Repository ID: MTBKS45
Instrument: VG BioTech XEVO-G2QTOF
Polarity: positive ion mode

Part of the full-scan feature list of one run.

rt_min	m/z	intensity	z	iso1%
9.84	182.964	4.4e2	-	-
9.85	135.117	3.6e2	-	-
9.85	281.178	4.4e2	-	-
9.85	99.513	5.3e2	-	-
9.85	381.161	5.3e2	-	-
9.85	211.596	3.7e2	-	-
9.85	234.198	6.9e2	-	-
9.86	223.991	5.5e2	-	-
9.86	454.294	6.5e2	-	-
9.86	354.196	4.9e2	-	-
9.86	216.187	4.3e2	-	-
9.86	234.194	8.0e2	-	-
9.86	353.697	3.9e2	-	-
9.86	241.145	3.8e2	-	-
9.87	251.202	6.4e2	-	-
9.87	381.158	4.5e2	-	-
9.87	191.083	4.2e2	-	-
9.89	102.129	4.6e2	-	-
9.89	143.959	5.3e2	-	-
9.89	182.961	5.1e2	-	-
9.90	223.987	4.8e2	-	-
9.90	186.959	4.3e2	-	-
9.90	284.910	4.1e2	-	-
9.90	284.916	4.7e2	-	-
9.91	141.959	5.1e2	-	-
9.92	91.506	5.7e2	-	-
9.92	131.534	3.8e2	-	-
9.93	140.998	5.7e2	-	-
9.93	284.910	4.1e2	-	-
9.94	114.017	3.7e2	-	-
9.94	182.986	4.2e2	-	-
9.95	182.988	3.4e2	-	-
9.95	223.986	5.1e2	-	-
9.96	182.962	5.9e2	-	-
9.97	114.017	3.8e2	-	-
9.97	186.957	5.5e2	-	-
10.00	425.291	4.8e2	1	36
10.00	284.911	5.4e2	1	29
10.01	114.015	3.8e2	-	-
10.01	142.992	3.3e2	-	-
10.01	182.964	4.7e2	-	-
10.02	331.282	5.4e2	-	-
10.02	284.908	4.2e2	-	-
10.02	90.495	3.8e2	-	-
10.02	256.917	3.5e2	-	-
10.03	356.161	4.1e2	2	44
10.03	141.960	3.8e2	-	-
10.03	131.535	4.9e2	-	-
10.03	356.154	5.1e2	-	-
10.03	215.180	4.0e2	-	-
10.03	223.989	7.3e2	-	-
10.03	284.914	3.9e2	-	-
10.04	182.961	5.6e2	-	-
10.04	89.507	7.3e2	-	-
10.04	201.978	3.4e2	-	-
10.04	195.994	4.5e2	-	-
10.05	140.996	6.4e2	-	-
10.05	243.888	3.4e2	-	-
10.06	100.511	4.2e2	-	-
10.06	114.018	3.9e2	-	-
10.06	141.959	4.5e2	-	-
10.06	243.883	3.3e2	-	-
10.06	102.129	4.9e2	-	-
10.07	156.991	4.5e2	-	-
10.08	313.279	3.6e2	-	-
10.08	456.304	5.8e2	-	-
10.08	171.149	3.5e2	-	-
10.08	160.984	3.5e2	-	-
10.08	102.130	5.0e2	-	-
10.08	158.962	7.6e2	-	-
10.08	182.984	4.6e2	-	-
10.09	284.915	4.2e2	1	27
10.09	276.124	8.2e2	-	-
10.09	510.214	4.1e2	-	-
10.09	109.524	3.7e2	-	-
10.09	277.123	5.1e2	2	31
10.09	131.535	4.2e2	-	-
10.10	99.514	6.0e2	-	-
10.10	142.992	3.9e2	-	-
10.10	271.983	5.8e2	-	-
10.10	239.237	3.9e2	-	-
10.11	524.289	7.3e2	-	-
10.11	223.990	5.7e2	-	-
10.11	503.275	4.9e2	2	55
10.11	504.270	3.3e2	-	-
10.11	276.632	5.3e2	-	-
10.12	503.281	5.2e2	2	52
10.12	499.345	6.4e2	1	25
10.12	949.604	4.8e2	-	-
10.12	478.328	4.5e2	-	-
10.12	314.032	6.5e2	-	-
10.12	525.801	5.7e2	2	77
10.12	239.240	3.8e2	-	-
10.12	295.645	5.3e2	-	-
10.12	771.966	4.9e2	-	-
10.12	523.301	4.2e2	2	53
10.12	949.633	3.5e2	-	-
10.12	992.686	6.4e2	-	-
10.13	314.028	6.4e2	-	-
10.13	552.259	4.2e2	-	-
10.13	518.325	4.0e2	-	-
10.13	267.648	5.7e2	-	-
10.13	276.637	5.0e2	-	-
10.13	90.497	3.5e2	-	-
10.13	523.306	3.8e2	-	-
10.14	277.634	3.4e2	-	-
10.14	314.031	4.4e2	-	-
10.14	131.534	6.3e2	-	-
10.15	277.183	4.6e2	-	-
10.15	277.179	4.1e2	-	-
10.15	256.918	3.9e2	-	-
10.16	223.985	4.4e2	-	-
10.17	399.252	6.4e2	-	-
10.18	186.958	4.3e2	-	-
10.18	158.962	7.5e2	-	-
10.18	140.997	5.6e2	-	-
10.19	99.513	4.7e2	-	-
10.19	156.991	4.7e2	-	-
10.20	131.534	4.6e2	-	-
10.20	110.523	4.3e2	-	-
10.20	201.976	3.3e2	-	-
10.20	156.994	3.4e2	-	-
10.21	297.147	5.4e2	-	-
10.21	143.962	3.4e2	-	-
10.21	300.073	3.5e2	-	-
10.21	260.193	3.4e2	-	-
10.22	141.960	3.6e2	-	-
10.22	101.060	6.3e2	-	-
10.22	300.079	4.3e2	-	-
10.22	171.150	3.8e2	-	-
10.22	195.994	4.8e2	-	-
10.22	91.507	4.4e2	-	-
10.22	178.991	3.5e2	-	-
10.23	102.131	3.4e2	-	-
10.23	454.285	4.0e2	-	-
10.24	90.501	7.1e2	-	-
10.24	109.523	3.8e2	-	-
10.24	497.344	4.7e2	-	-
10.25	102.125	3.4e2	-	-
10.25	284.911	5.6e2	-	-
10.25	174.957	3.3e2	-	-
10.26	575.501	3.6e2	-	-
10.26	142.990	3.5e2	-	-
10.26	109.523	4.7e2	-	-
10.27	89.508	6.7e2	-	-
10.27	201.976	3.3e2	-	-
10.27	142.994	3.5e2	-	-
10.28	522.360	4.3e2	-	-
10.28	158.961	6.5e2	-	-
10.29	114.017	3.8e2	-	-
10.29	89.507	5.5e2	-	-
10.29	480.315	4.4e2	-	-
10.29	575.507	3.3e2	-	-
10.29	454.290	3.3e2	-	-
10.29	186.958	3.7e2	-	-
10.29	142.989	3.3e2	-	-
10.30	480.297	3.6e2	-	-
10.30	523.355	7.0e2	-	-
10.30	182.986	4.9e2	-	-
10.30	289.640	3.4e2	1	33
10.30	156.991	4.3e2	-	-
10.31	137.966	3.8e2	-	-
10.32	141.957	3.3e2	-	-
10.32	91.499	4.1e2	-	-
10.33	160.983	3.6e2	-	-
10.33	256.919	3.6e2	-	-
10.34	131.534	6.3e2	-	-
10.34	182.985	3.4e2	-	-
10.35	284.912	5.7e2	-	-
10.35	142.991	3.6e2	-	-
10.35	186.957	3.4e2	-	-
10.35	195.995	3.9e2	-	-
10.35	178.991	3.5e2	-	-
10.35	182.963	6.5e2	-	-
10.35	99.513	5.9e2	-	-
10.36	301.142	4.5e2	-	-
10.36	276.052	3.6e2	-	-
10.36	195.993	3.5e2	-	-
10.36	496.333	3.3e2	-	-
10.36	201.977	3.5e2	-	-
10.37	109.521	3.7e2	-	-
10.37	229.140	4.2e2	-	-
10.37	575.504	3.4e2	-	-
10.37	91.004	3.6e2	-	-
10.38	102.128	6.7e2	-	-
10.38	110.522	3.7e2	-	-
10.41	279.160	7.6e2	-	-
10.41	89.505	5.6e2	-	-
10.41	205.087	5.2e2	-	-
10.41	276.055	5.0e2	-	-
10.41	301.142	5.7e2	-	-
10.42	89.507	4.2e2	-	-
10.42	284.906	3.5e2	-	-
10.42	154.966	3.3e2	-	-
10.43	137.965	3.3e2	-	-
10.44	158.962	6.4e2	-	-
10.44	182.987	4.4e2	-	-
10.44	339.655	5.4e2	-	-
10.44	496.342	3.4e2	-	-
10.45	143.960	4.2e2	-	-
10.45	142.992	3.8e2	-	-
10.45	284.912	6.2e2	-	-
10.45	174.958	3.5e2	-	-
10.46	109.521	3.5e2	-	-
10.46	171.149	4.2e2	-	-
10.46	140.996	8.1e2	-	-
10.47	141.960	4.1e2	-	-
10.47	195.994	4.0e2	-	-
10.47	182.961	6.3e2	-	-
10.47	336.259	4.1e2	-	-
10.49	89.507	4.8e2	-	-
10.49	178.990	4.1e2	-	-
10.49	575.502	3.8e2	-	-
10.50	174.957	3.6e2	-	-
10.50	165.986	3.5e2	-	-
10.51	201.975	3.5e2	-	-
10.51	171.151	3.7e2	-	-
10.51	153.960	3.5e2	-	-
10.51	256.913	3.4e2	-	-
10.52	243.886	3.6e2	-	-
10.52	335.255	4.6e2	-	-
10.52	114.017	4.0e2	-	-
10.53	178.992	3.8e2	-	-
10.53	335.258	5.7e2	-	-
10.53	142.990	4.3e2	-	-
10.53	195.992	3.3e2	-	-
10.54	156.991	4.6e2	-	-
10.54	171.151	3.5e2	-	-
10.54	195.996	3.5e2	-	-
10.55	99.513	5.8e2	-	-
10.55	182.986	3.8e2	-	-
10.55	109.522	3.5e2	-	-
10.56	182.964	6.6e2	-	-
10.56	243.886	3.7e2	-	-
10.56	307.122	8.0e2	1	22
10.57	178.989	3.5e2	-	-
10.57	131.535	5.7e2	-	-
10.57	89.507	4.9e2	-	-
10.57	142.989	3.3e2	-	-
10.58	143.960	5.0e2	-	-
10.58	171.146	5.3e2	-	-
10.58	284.912	6.1e2	-	-
10.58	91.500	4.3e2	-	-
10.59	575.506	3.6e2	-	-
10.59	149.024	4.9e2	-	-
10.59	141.981	4.4e2	-	-
10.60	195.997	3.3e2	-	-
10.61	174.958	4.7e2	-	-
10.61	137.965	3.6e2	-	-
10.61	201.980	3.7e2	-	-
10.61	702.400	5.5e2	-	-
10.61	171.148	3.8e2	-	-
10.61	114.019	3.9e2	-	-
10.61	182.986	3.5e2	-	-
10.61	577.523	3.3e2	-	-
10.62	141.960	4.5e2	-	-
10.62	178.991	3.7e2	-	-
10.62	510.356	8.0e2	1	31
10.63	89.507	7.9e2	-	-
10.63	186.957	4.4e2	-	-
10.63	143.961	4.5e2	-	-
10.63	702.406	3.8e2	-	-
10.64	131.534	6.8e2	-	-
10.64	144.983	3.9e2	-	-
10.64	114.017	4.8e2	-	-
10.64	142.990	3.8e2	-	-
10.64	140.999	7.1e2	-	-
10.64	182.963	6.6e2	-	-
10.64	143.957	5.5e2	-	-
10.65	223.987	7.6e2	-	-
10.65	110.521	4.1e2	-	-
10.65	284.910	7.7e2	-	-
10.65	99.513	5.4e2	-	-
10.65	171.153	4.0e2	-	-
10.65	228.231	4.2e2	-	-
10.65	160.984	3.5e2	-	-
10.65	143.960	4.6e2	-	-
10.66	91.500	5.3e2	-	-
10.66	243.887	4.3e2	-	-
10.67	174.957	3.5e2	-	-
10.67	201.976	4.5e2	-	-
10.69	156.989	3.5e2	-	-
10.69	100.510	3.6e2	-	-
10.70	140.996	7.6e2	-	-
10.71	284.912	5.8e2	-	-
10.71	182.986	4.4e2	-	-
10.72	182.962	6.6e2	-	-
10.72	195.995	3.5e2	-	-
10.73	91.507	5.2e2	-	-
10.73	335.258	4.8e2	-	-
10.73	575.501	3.8e2	-	-
10.73	279.095	3.4e2	-	-
10.74	171.148	3.6e2	-	-
10.74	91.503	7.1e2	-	-
10.75	223.992	4.9e2	-	-
10.75	99.514	3.6e2	-	-
10.75	102.128	7.5e2	-	-
10.75	575.501	4.4e2	-	-
10.75	114.017	3.6e2	-	-
10.75	110.520	3.9e2	-	-
10.76	113.015	5.7e2	-	-
10.76	131.534	3.8e2	-	-
10.76	223.989	8.4e2	-	-
10.76	186.957	3.5e2	-	-
10.77	575.512	3.2e2	-	-
10.77	89.507	6.5e2	-	-
10.77	171.150	6.6e2	-	-
10.78	112.520	7.2e2	-	-
10.78	116.070	5.3e2	-	-
10.79	91.504	6.9e2	-	-
10.79	186.980	4.0e2	-	-
10.80	140.994	3.3e2	-	-
10.80	182.963	4.9e2	-	-
10.80	131.534	4.3e2	-	-
10.80	577.513	3.8e2	-	-
10.81	149.022	5.0e2	-	-
10.81	182.986	3.8e2	-	-
10.81	575.505	4.7e2	-	-
10.82	279.097	3.7e2	-	-
10.83	112.521	3.6e2	-	-
10.84	112.519	4.0e2	-	-
10.84	335.259	6.3e2	-	-
10.84	251.188	3.5e2	-	-
10.85	243.211	5.8e2	-	-
10.85	207.161	4.7e2	-	-
10.85	309.208	4.6e2	-	-
10.85	262.228	4.7e2	-	-
10.86	114.095	3.4e2	-	-
10.86	770.463	3.3e2	-	-
10.86	575.498	5.3e2	-	-
10.87	338.340	4.0e2	-	-
10.87	207.162	4.5e2	-	-
10.87	89.505	3.5e2	-	-
10.87	336.327	3.3e2	-	-
10.87	338.347	3.3e2	-	-
10.88	392.269	5.1e2	-	-
10.88	282.281	4.2e2	-	-
10.88	113.110	3.4e2	-	-
10.88	375.265	3.5e2	1	35
10.88	366.300	5.0e2	1	25
10.89	223.990	7.8e2	-	-
10.89	279.096	6.1e2	-	-
10.89	139.990	5.2e2	-	-
10.89	89.507	5.9e2	-	-
10.89	174.126	4.7e2	-	-
10.89	171.140	6.1e2	-	-
10.89	392.273	4.0e2	-	-
10.89	139.127	3.6e2	-	-
10.89	223.988	5.2e2	-	-
10.89	615.423	3.6e2	-	-
10.90	403.238	8.1e2	-	-
10.90	69.072	4.2e2	-	-
10.90	182.964	3.9e2	-	-
10.90	496.341	3.8e2	-	-
10.90	376.284	5.2e2	-	-
10.90	448.298	3.9e2	-	-
10.93	183.148	4.5e2	-	-
10.93	228.197	4.3e2	-	-
10.93	198.187	4.3e2	-	-
10.93	199.181	4.5e2	-	-
10.93	102.091	3.7e2	-	-
10.93	254.249	3.6e2	-	-
10.93	214.091	3.3e2	-	-
10.93	510.441	5.1e2	-	-
10.93	133.085	4.1e2	-	-
10.93	354.285	3.4e2	-	-
10.93	279.160	5.1e2	-	-
10.94	608.259	8.4e2	-	-
10.94	333.303	4.6e2	-	-
10.94	381.240	3.5e2	-	-
10.94	382.316	4.1e2	-	-
10.94	133.081	3.4e2	-	-
10.94	204.138	3.8e2	-	-
10.94	403.232	3.6e2	-	-
10.94	219.178	3.7e2	-	-
10.95	113.108	6.6e2	-	-
10.95	151.097	7.8e2	-	-
10.95	615.410	6.3e2	-	-
10.95	599.415	4.7e2	-	-
10.95	267.267	4.6e2	-	-
10.95	421.355	6.0e2	-	-
10.95	279.091	6.7e2	-	-
10.95	339.346	5.7e2	-	-
10.95	223.988	4.6e2	-	-
10.95	354.286	4.6e2	-	-
10.95	391.295	3.5e2	-	-
10.96	283.270	4.6e2	-	-
10.96	157.134	5.5e2	-	-
10.96	382.323	5.0e2	-	-
10.96	466.409	4.9e2	1	42
10.96	394.360	4.5e2	-	-
10.96	199.181	4.2e2	-	-
10.96	228.195	3.6e2	-	-
10.96	644.498	3.4e2	-	-
10.96	283.264	6.6e2	-	-
10.96	136.022	5.5e2	-	-
10.96	282.285	4.7e2	-	-
10.96	607.269	4.5e2	-	-
10.96	428.333	3.4e2	-	-
10.97	354.288	5.2e2	-	-
